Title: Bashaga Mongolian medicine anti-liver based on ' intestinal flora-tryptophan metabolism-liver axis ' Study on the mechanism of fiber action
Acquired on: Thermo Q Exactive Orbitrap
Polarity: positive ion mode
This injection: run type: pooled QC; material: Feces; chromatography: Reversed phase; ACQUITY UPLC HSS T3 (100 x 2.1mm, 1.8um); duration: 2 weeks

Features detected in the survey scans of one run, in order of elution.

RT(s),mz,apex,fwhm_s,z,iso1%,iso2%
734,532.8555,4.1e5,13,-,-,-
734,182.0180,3.9e5,68,-,-,-
734,244.9978,3.8e5,41,-,-,-
734,133.0331,3.6e5,13,-,-,-
734,165.9911,3.1e5,60,-,-,-
734,577.3196,2.6e5,19,-,-,-
734,513.4191,2.5e5,15,-,-,-
734,570.4215,2.4e5,53,-,-,-
734,577.4824,2.3e5,21,-,-,-
736,417.3361,5.2e5,15,-,-,-
736,658.4733,2.5e5,24,-,-,-
736,146.1541,2.1e5,32,-,-,-
736,111.0171,2.0e5,39,-,-,-
736,112.0239,2.0e5,36,-,-,-
739,295.2633,2.0e6,8,1,27,-
739,385.3464,1.8e6,13,-,-,-
739,403.3573,1.1e6,9,-,-,-
739,439.3184,1.0e6,11,-,-,-
739,263.2370,9.9e5,8,-,-,-
739,366.2639,9.3e5,11,-,-,-
739,388.2454,8.6e5,11,-,-,-
739,126.0664,3.7e5,11,-,-,-
739,358.2953,2.0e5,32,-,-,-
741,203.9713,1.2e6,49,-,-,-
741,301.1258,4.7e5,38,-,-,-
741,200.2134,2.8e5,13,-,-,-
741,181.9494,2.4e5,28,-,-,-
741,123.1171,2.3e5,13,-,-,-
741,486.4311,1.9e5,11,-,-,-
743,401.3413,2.6e6,11,1,25,-
743,429.3736,1.9e6,13,1,32,-
743,617.4753,8.8e5,23,1,36,-
743,531.4079,8.3e5,11,-,-,-
743,409.3469,5.8e5,11,-,-,-
743,399.3260,5.5e5,15,-,-,-
743,626.4836,4.8e5,17,-,-,-
743,649.4491,4.1e5,9,-,-,-
743,440.2857,3.7e5,11,-,-,-
743,624.5193,3.3e5,23,-,-,-
743,200.3127,2.5e5,51,-,-,-
743,270.3306,2.3e5,26,-,-,-
745,553.3900,1.9e6,11,1,44,-
745,589.4827,1.8e6,26,1,41,13
745,447.3783,1.6e6,6,-,-,-
745,312.3261,1.0e6,6,-,-,-
745,485.3597,1.0e6,11,-,-,-
745,411.3262,9.2e5,11,-,-,-
745,114.0170,4.9e5,19,-,-,-
745,462.4633,3.7e5,17,-,-,-
745,185.0077,3.4e5,15,-,-,-
747,113.0171,1.7e6,66,-,-,-
747,120.0259,1.2e6,71,-,-,-
747,110.5222,4.0e5,11,-,-,-
747,205.1225,2.8e5,8,-,-,-
749,424.3280,4.3e5,21,-,-,-
749,629.4176,2.7e5,11,-,-,-
749,140.9852,2.4e5,51,-,-,-
749,181.1224,1.9e5,15,-,-,-
751,369.3518,8.2e5,15,-,-,-
751,597.4489,6.5e5,32,1,51,-
751,659.4859,5.3e5,23,1,64,19
751,441.3732,3.5e5,9,-,-,-
751,243.0839,3.1e5,90,-,-,-
751,559.5174,2.9e5,15,-,-,-
751,537.5358,2.6e5,8,-,-,-
751,381.3154,2.5e5,9,-,-,-
751,922.7696,2.3e5,17,-,-,-
751,200.2168,2.1e5,17,-,-,-
753,284.9109,9.9e5,30,-,-,-
753,685.4936,8.8e5,6,-,-,-
753,443.3520,7.3e5,11,-,-,-
753,286.9064,6.0e5,24,-,-,-
753,466.3742,5.5e5,9,-,-,-
753,325.9373,3.7e5,26,-,-,-
753,530.8125,2.8e5,19,-,-,-
753,108.5180,2.1e5,19,-,-,-
753,496.4212,2.1e5,26,-,-,-
753,172.1526,2.0e5,15,-,-,-
756,381.3516,1.3e6,13,1,38,-
756,192.9446,1.3e6,77,-,-,-
756,541.3766,3.4e5,13,-,-,-
756,245.2306,3.0e5,28,-,-,-
756,185.9890,2.9e5,21,-,-,-
756,200.2672,2.6e5,11,-,-,-
758,277.9221,1.3e6,58,-,-,-
758,401.3412,1.0e6,9,-,-,-
758,439.3190,6.0e5,11,-,-,-
758,360.8572,4.2e5,36,-,-,-
758,200.2072,2.5e5,77,-,-,-
758,383.3308,2.4e5,15,-,-,-
760,371.3157,1.3e6,9,1,25,-
760,856.8601,2.6e5,15,-,-,-
764,395.3309,4.0e5,11,-,-,-
766,663.4535,1.3e6,19,1,44,-
766,647.4277,9.3e5,9,-,-,-
766,367.3362,8.4e5,11,1,36,-
766,686.4385,4.2e5,17,-,-,-
766,381.3155,3.8e5,9,-,-,-
766,840.8600,2.5e5,11,-,-,-
768,585.2699,2.0e6,9,-,-,-
768,407.3675,1.1e6,9,1,25,-
768,465.8211,3.6e5,13,-,-,-
768,301.1623,3.3e5,15,-,-,-
768,680.4799,2.0e5,9,-,-,-
771,182.9854,1.3e6,9,-,-,-
771,435.3237,1.0e6,6,-,-,-
771,613.4211,6.0e5,9,-,-,-
771,599.4097,5.3e5,13,-,-,-
771,854.1310,3.8e5,21,-,-,-
771,345.9097,3.0e5,13,-,-,-
771,582.4064,2.2e5,6,-,-,-
773,631.4907,9.2e5,9,-,-,-
773,776.2319,4.2e5,6,-,-,-
773,747.4423,3.5e5,15,-,-,-
